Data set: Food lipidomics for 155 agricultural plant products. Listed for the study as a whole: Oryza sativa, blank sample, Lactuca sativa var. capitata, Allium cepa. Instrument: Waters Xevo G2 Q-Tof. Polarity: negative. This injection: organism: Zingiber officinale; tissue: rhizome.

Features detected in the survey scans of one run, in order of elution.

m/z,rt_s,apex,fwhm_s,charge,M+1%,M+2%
146.967,665,3.7e2,5,-,-,-
299.201,665,4.6e2,3,-,-,-
199.807,666,1.9e2,2,-,-,-
672.473,666,4.2e2,3,-,-,-
219.847,666,3.9e2,4,-,-,-
324.712,666,1.7e2,2,-,-,-
142.879,666,1.6e2,2,-,-,-
180.840,666,7.9e2,7,-,-,-
109.038,666,3.2e2,4,-,-,-
219.842,666,3.2e2,5,-,-,-
261.884,667,5.2e2,2,-,-,-
673.466,667,4.6e2,1,-,-,-
137.028,667,1.9e2,2,-,-,-
197.809,667,3.9e2,4,-,-,-
144.879,667,4.0e2,2,-,-,-
322.715,667,3.0e2,2,-,-,-
697.472,667,1.6e2,2,-,-,-
695.465,668,7.0e2,6,-,-,-
221.846,668,2.0e2,3,-,-,-
672.474,668,4.1e2,1,-,-,-
109.038,669,5.2e2,4,-,-,-
187.941,669,1.8e2,2,-,-,-
162.837,669,1.7e2,1,-,-,-
261.895,670,1.6e2,2,-,-,-
139.006,670,2.8e2,1,-,-,-
109.047,670,1.7e2,3,-,-,-
161.913,670,2.2e2,3,-,-,-
758.456,671,1.8e2,2,-,-,-
324.712,671,1.7e2,2,-,-,-
197.810,672,4.2e2,2,-,-,-
158.977,672,7.3e2,3,-,-,-
322.716,672,3.2e2,3,-,-,-
195.813,672,4.2e2,5,-,-,-
109.042,673,4.7e2,3,-,-,-
180.840,674,7.0e2,5,-,-,-
136.048,674,3.6e2,2,-,-,-
142.886,674,1.9e2,3,-,-,-
160.892,674,1.6e2,3,-,-,-
142.881,674,3.4e2,6,-,-,-
195.813,674,3.5e2,2,-,-,-
106.040,674,2.4e2,2,-,-,-
182.841,675,2.4e2,3,-,-,-
485.289,675,1.6e2,2,-,-,-
109.039,675,5.7e2,3,-,-,-
322.713,675,4.4e2,2,-,-,-
169.883,675,2.2e2,2,-,-,-
180.841,676,7.2e2,2,-,-,-
734.463,676,2.7e2,2,-,-,-
430.628,676,1.8e2,2,-,-,-
695.467,676,8.4e2,3,-,-,-
319.226,676,1.6e2,4,-,-,-
146.970,676,3.5e2,2,-,-,-
219.848,676,3.1e2,2,-,-,-
187.939,676,1.9e2,3,-,-,-
100.930,676,5.3e2,3,-,-,-
146.966,676,3.0e2,2,-,-,-
199.806,677,2.1e2,3,-,-,-
144.884,677,6.7e2,1,-,-,-
106.037,677,2.1e2,2,-,-,-
101.934,677,2.0e2,3,-,-,-
320.713,678,5.6e2,3,-,-,-
187.943,678,2.6e2,1,-,-,-
669.462,678,1.8e2,4,-,-,-
693.446,678,2.5e2,2,-,-,-
123.057,678,1.8e2,4,-,-,-
142.883,678,2.5e2,2,-,-,-
146.880,678,1.7e2,3,-,-,-
134.034,679,2.8e2,1,-,-,-
286.756,679,1.7e2,1,-,-,-
299.200,679,5.7e2,11,-,-,-
111.007,679,3.5e2,2,-,-,-
159.976,679,2.1e2,3,-,-,-
243.900,679,1.6e2,3,-,-,-
672.469,679,6.6e2,3,1,28,-
195.810,679,3.1e2,3,-,-,-
187.945,679,3.7e2,2,-,-,-
136.050,679,1.8e2,2,-,-,-
734.477,680,4.6e2,2,-,-,-
101.938,680,1.6e2,4,-,-,-
197.806,680,6.1e2,1,-,-,-
199.806,680,2.3e2,1,-,-,-
146.961,680,1.7e2,3,-,-,-
322.714,681,3.4e2,5,-,-,-
219.844,681,3.3e2,4,-,-,-
221.836,681,2.3e2,3,-,-,-
318.718,681,1.7e2,1,-,-,-
324.717,681,2.2e2,2,-,-,-
221.845,681,1.8e2,2,-,-,-
134.041,681,2.7e2,2,-,-,-
162.896,681,1.9e2,2,-,-,-
119.948,682,1.9e2,1,-,-,-
159.978,682,1.8e2,2,-,-,-
201.958,682,2.2e2,1,-,-,-
195.809,682,1.7e2,1,-,-,-
121.038,683,4.4e2,1,-,-,-
219.839,683,2.1e2,1,-,-,-
197.808,683,3.6e2,2,-,-,-
142.879,684,3.0e2,2,-,-,-
146.963,685,3.6e2,2,-,-,-
137.011,685,1.7e2,3,-,-,-
144.881,685,3.2e2,3,-,-,-
322.719,686,4.1e2,3,-,-,-
197.809,687,5.1e2,3,-,-,-
672.475,687,4.6e2,4,-,-,-
243.956,687,2.2e2,2,-,-,-
219.847,687,4.0e2,4,-,-,-
162.894,687,3.1e2,2,-,-,-
299.201,687,5.4e2,7,-,-,-
139.004,687,2.9e2,1,-,-,-
320.721,688,4.6e2,3,-,-,-
159.979,688,2.7e2,2,-,-,-
137.040,688,1.8e2,3,-,-,-
197.806,688,2.6e2,4,-,-,-
109.040,688,6.5e2,3,-,-,-
101.933,688,1.6e2,2,-,-,-
134.035,689,1.7e2,1,-,-,-
669.446,689,2.2e2,3,-,-,-
146.878,689,1.8e2,2,-,-,-
693.446,689,2.7e2,4,-,-,-
137.033,689,1.8e2,2,-,-,-
320.715,690,3.6e2,4,-,-,-
204.941,690,1.7e2,2,-,-,-
699.493,690,1.6e2,2,-,-,-
144.882,691,4.4e2,3,-,-,-
219.843,691,2.7e2,2,-,-,-
142.885,691,2.1e2,2,-,-,-
756.446,691,2.3e2,2,-,-,-
231.930,691,2.1e2,3,-,-,-
106.040,692,1.8e2,3,-,-,-
734.459,692,1.7e2,2,-,-,-
146.968,692,2.8e2,2,-,-,-
123.056,692,2.0e2,3,-,-,-
187.942,693,5.8e2,1,-,-,-
195.815,693,3.3e2,1,-,-,-
139.011,693,1.8e2,1,-,-,-
133.040,693,2.7e2,2,-,-,-
146.964,694,3.6e2,1,-,-,-
219.847,694,2.5e2,3,-,-,-
672.473,694,4.8e2,3,1,69,-
159.974,694,2.9e2,1,-,-,-
299.203,695,5.6e2,4,-,-,-
491.355,695,2.3e2,1,-,-,-
697.489,695,2.1e2,2,-,-,-
695.464,695,6.5e2,5,1,32,-
197.806,695,5.9e2,1,-,-,-
320.713,695,2.9e2,2,-,-,-
144.882,695,5.0e2,1,-,-,-
324.716,695,2.7e2,3,-,-,-
158.975,696,8.0e2,9,-,-,-
146.880,696,1.7e2,2,-,-,-
195.812,696,2.0e2,1,-,-,-
146.964,697,3.9e2,1,-,-,-
758.460,697,1.8e2,2,-,-,-
197.805,697,5.3e2,1,-,-,-
322.718,697,3.6e2,2,-,-,-
729.422,697,3.4e2,2,-,-,-
300.206,697,2.6e2,2,-,-,-
324.710,697,2.5e2,1,-,-,-
134.033,697,2.0e2,2,-,-,-
142.882,698,3.0e2,3,-,-,-
318.714,698,1.8e2,2,-,-,-
130.043,698,1.6e2,3,-,-,-
109.038,698,5.1e2,3,-,-,-
221.843,698,2.5e2,3,-,-,-
139.010,698,2.1e2,2,-,-,-
286.746,699,2.0e2,1,-,-,-
299.203,699,6.8e2,4,-,-,-
780.444,699,2.0e2,3,-,-,-
693.449,699,2.8e2,3,-,-,-
695.462,700,6.4e2,2,-,-,-
146.964,700,3.9e2,3,-,-,-
219.845,700,2.8e2,3,-,-,-
299.198,701,7.2e2,5,-,-,-
320.713,701,3.4e2,3,-,-,-
123.055,702,2.8e2,2,-,-,-
144.883,702,5.9e2,1,-,-,-
669.462,702,2.0e2,2,-,-,-
756.440,702,3.2e2,2,-,-,-
195.810,702,3.6e2,4,-,-,-
255.819,703,2.4e2,3,-,-,-
159.979,703,2.3e2,3,-,-,-
320.715,703,3.1e2,3,-,-,-
134.035,703,1.6e2,2,-,-,-
485.291,703,3.1e2,2,-,-,-
696.474,704,7.0e2,2,-,-,-
669.446,704,2.1e2,2,-,-,-
672.456,704,3.6e2,2,-,-,-
695.461,705,6.1e2,3,-,-,-
324.709,705,1.6e2,3,-,-,-
109.041,705,7.8e2,10,-,-,-
101.933,705,1.6e2,4,-,-,-
195.811,705,2.7e2,2,-,-,-
221.846,705,2.0e2,2,-,-,-
187.941,705,2.0e2,3,-,-,-
107.023,706,3.5e2,2,-,-,-
322.710,706,4.0e2,3,-,-,-
669.467,706,2.2e2,2,-,-,-
219.845,706,3.5e2,3,-,-,-
299.202,707,4.0e2,2,-,-,-
137.034,707,2.3e2,2,-,-,-
195.808,707,2.8e2,3,-,-,-
324.714,707,2.2e2,2,-,-,-
322.717,708,5.1e2,6,-,-,-
199.803,708,2.1e2,2,-,-,-
142.878,708,2.7e2,2,-,-,-
197.807,709,3.8e2,3,-,-,-
320.714,709,3.4e2,2,-,-,-
219.845,709,2.5e2,2,-,-,-
324.706,709,1.8e2,1,-,-,-
109.037,710,5.7e2,1,-,-,-
299.204,710,5.4e2,2,-,-,-
121.039,710,2.1e2,1,-,-,-
673.475,710,1.9e2,2,-,-,-
693.454,710,1.7e2,1,-,-,-
695.466,711,7.2e2,5,1,39,-
195.811,711,2.8e2,5,-,-,-
144.880,711,4.6e2,3,-,-,-
123.055,711,2.3e2,3,-,-,-
106.042,711,1.6e2,2,-,-,-
669.452,712,2.6e2,1,-,-,-
221.844,712,2.4e2,1,-,-,-
697.477,712,2.5e2,1,-,-,-
322.714,712,4.8e2,1,-,-,-
255.827,712,2.6e2,2,-,-,-
734.452,713,1.7e2,1,-,-,-
299.202,713,4.8e2,3,-,-,-
187.939,713,1.9e2,2,-,-,-
146.966,714,3.4e2,3,-,-,-
673.478,715,2.8e2,5,-,-,-
142.881,715,2.6e2,3,-,-,-
109.034,715,3.2e2,2,-,-,-
109.043,715,6.8e2,2,-,-,-
123.058,715,1.9e2,1,-,-,-
221.845,716,2.0e2,1,-,-,-
106.040,716,1.9e2,3,-,-,-
144.884,717,3.6e2,3,-,-,-
673.460,717,1.9e2,3,-,-,-
698.487,717,1.8e2,2,-,-,-
231.933,717,2.8e2,2,-,-,-
669.438,718,2.8e2,3,-,-,-
671.461,718,8.4e2,5,-,-,-
142.884,718,2.3e2,3,-,-,-
146.967,718,2.2e2,2,-,-,-
430.626,718,2.2e2,3,-,-,-
322.716,719,4.2e2,2,-,-,-
123.060,719,1.7e2,2,-,-,-
756.445,719,4.6e2,1,-,-,-
127.051,719,2.8e2,2,-,-,-
195.813,719,2.8e2,3,-,-,-
696.472,719,2.6e2,4,-,-,-
197.807,720,3.4e2,4,-,-,-
672.472,720,4.1e2,3,-,-,-
299.202,720,6.5e2,7,-,-,-
159.974,720,1.7e2,2,-,-,-
734.463,720,2.4e2,2,-,-,-
219.850,721,3.0e2,2,-,-,-
324.714,722,2.0e2,3,-,-,-
672.464,722,7.3e2,3,-,-,-
699.495,722,1.7e2,5,-,-,-
669.454,723,2.6e2,5,-,-,-
221.841,723,2.3e2,3,-,-,-
219.844,723,4.7e2,5,-,-,-
697.489,723,2.5e2,2,-,-,-
255.821,723,1.7e2,4,-,-,-
195.812,724,3.6e2,2,-,-,-
696.463,724,2.5e2,2,-,-,-
123.058,724,2.4e2,3,-,-,-
109.039,724,4.8e2,5,-,-,-
695.468,724,4.7e2,5,-,-,-
144.880,724,4.3e2,2,-,-,-
699.485,724,1.6e2,2,-,-,-
182.837,724,1.6e2,1,-,-,-
136.049,724,2.7e2,2,-,-,-
693.443,724,2.2e2,1,-,-,-
136.054,725,3.5e2,2,-,-,-
219.849,725,2.9e2,1,-,-,-
146.879,726,2.2e2,1,-,-,-
197.808,726,4.6e2,5,-,-,-
299.200,727,4.4e2,2,-,-,-
106.039,727,2.4e2,1,-,-,-
101.934,727,3.3e2,2,-,-,-
144.881,727,3.0e2,2,-,-,-
121.041,727,1.7e2,2,-,-,-
195.810,727,3.1e2,1,-,-,-
324.718,727,1.9e2,2,-,-,-
672.467,728,3.6e2,2,-,-,-
221.847,728,2.5e2,2,-,-,-
119.948,728,1.7e2,3,-,-,-
299.205,728,7.5e2,3,-,-,-
107.026,729,1.9e2,2,-,-,-
219.848,729,2.8e2,1,-,-,-
187.944,730,2.4e2,2,-,-,-
219.851,730,2.3e2,2,-,-,-
693.455,730,2.8e2,1,-,-,-
139.009,730,1.9e2,1,-,-,-
322.715,730,2.9e2,2,-,-,-
255.825,730,1.7e2,1,-,-,-
182.838,731,1.8e2,2,-,-,-
671.463,731,8.2e2,2,-,-,-
146.966,731,4.1e2,3,-,-,-
221.843,731,1.9e2,2,-,-,-
219.841,731,3.4e2,2,-,-,-
146.970,731,2.7e2,2,-,-,-
699.493,731,1.7e2,1,-,-,-
320.716,732,4.3e2,1,-,-,-
697.482,732,2.8e2,4,-,-,-
101.934,732,2.3e2,3,-,-,-
100.932,733,8.0e2,1,-,-,-
322.717,733,4.2e2,2,-,-,-
757.448,733,2.6e2,3,-,-,-
146.964,734,4.1e2,2,-,-,-
148.055,734,2.3e2,1,-,-,-
142.883,734,3.8e2,3,-,-,-
139.008,734,2.7e2,1,-,-,-
123.058,734,1.6e2,1,-,-,-
158.980,735,6.9e2,2,-,-,-
106.042,735,2.5e2,2,-,-,-
318.713,735,1.8e2,3,-,-,-
669.452,735,3.8e2,1,-,-,-
134.892,735,2.4e2,2,-,-,-
322.710,736,5.3e2,4,-,-,-
221.842,736,3.2e2,2,-,-,-
673.489,736,2.0e2,2,-,-,-
195.813,736,4.5e2,2,-,-,-
318.722,736,2.3e2,2,-,-,-
322.717,736,8.0e2,1,-,-,-
320.715,736,2.9e2,3,-,-,-
109.041,736,5.7e2,7,-,-,-
299.206,736,4.9e2,4,-,-,-
121.033,736,3.1e2,2,-,-,-
243.899,736,2.8e2,1,-,-,-
130.042,737,2.4e2,2,-,-,-
138.021,737,1.7e2,2,-,-,-
158.973,738,6.4e2,2,-,-,-
673.463,738,3.7e2,2,-,-,-
142.884,739,3.5e2,2,-,-,-
197.811,739,6.1e2,2,-,-,-
245.947,739,1.9e2,2,-,-,-
672.468,740,3.7e2,3,-,-,-
734.458,740,2.5e2,4,-,-,-
142.881,741,3.6e2,3,-,-,-
123.056,741,2.1e2,3,-,-,-
158.975,741,7.8e2,4,-,-,-
106.037,741,2.6e2,2,-,-,-
197.807,741,3.9e2,3,-,-,-
121.041,741,1.9e2,2,-,-,-
107.024,741,1.9e2,3,-,-,-
195.812,742,3.0e2,2,-,-,-
320.722,742,2.9e2,3,-,-,-
148.051,743,1.9e2,3,-,-,-
158.977,744,4.6e2,1,-,-,-
144.879,744,3.3e2,3,-,-,-
159.980,744,2.4e2,1,-,-,-
156.895,744,2.9e2,2,-,-,-
219.842,744,2.3e2,3,-,-,-
758.457,745,2.2e2,3,-,-,-
136.892,745,2.1e2,1,-,-,-
756.438,745,2.1e2,3,-,-,-
485.287,745,1.8e2,2,-,-,-
121.041,745,1.7e2,1,-,-,-
673.472,745,2.5e2,3,-,-,-
697.478,745,2.8e2,2,-,-,-
187.945,745,2.4e2,2,-,-,-
324.711,745,2.0e2,2,-,-,-
693.437,746,2.5e2,5,-,-,-
757.443,746,1.7e2,3,-,-,-
672.471,746,3.8e2,3,-,-,-
199.805,746,1.8e2,2,-,-,-
142.881,746,2.5e2,4,-,-,-
299.199,747,5.1e2,2,-,-,-
106.039,747,2.2e2,3,-,-,-
255.820,747,1.6e2,2,-,-,-
109.036,747,6.7e2,3,-,-,-
158.975,748,6.6e2,4,-,-,-
146.964,748,4.8e2,9,-,-,-
219.845,748,2.6e2,6,-,-,-
100.934,749,7.6e2,3,-,-,-
109.042,749,4.2e2,1,-,-,-
197.806,749,2.9e2,4,-,-,-
182.833,749,1.6e2,2,-,-,-
299.204,749,4.3e2,2,-,-,-
187.942,749,1.6e2,2,-,-,-
142.884,750,3.3e2,2,-,-,-
322.717,750,4.4e2,7,-,-,-
158.898,751,2.3e2,2,-,-,-
759.470,751,2.9e2,2,-,-,-
144.884,751,5.6e2,1,-,-,-
255.821,752,2.3e2,2,-,-,-
123.057,752,3.5e2,1,-,-,-
320.713,752,3.6e2,2,-,-,-
699.505,752,2.4e2,1,-,-,-
115.918,753,1.8e2,1,-,-,-
109.040,753,5.9e2,3,-,-,-
144.882,753,3.6e2,2,-,-,-
673.480,753,2.5e2,2,-,-,-
243.901,754,2.5e2,1,-,-,-
320.719,754,3.2e2,2,-,-,-
221.840,754,2.3e2,4,-,-,-
219.849,755,2.1e2,3,-,-,-
124.053,755,2.3e2,3,-,-,-
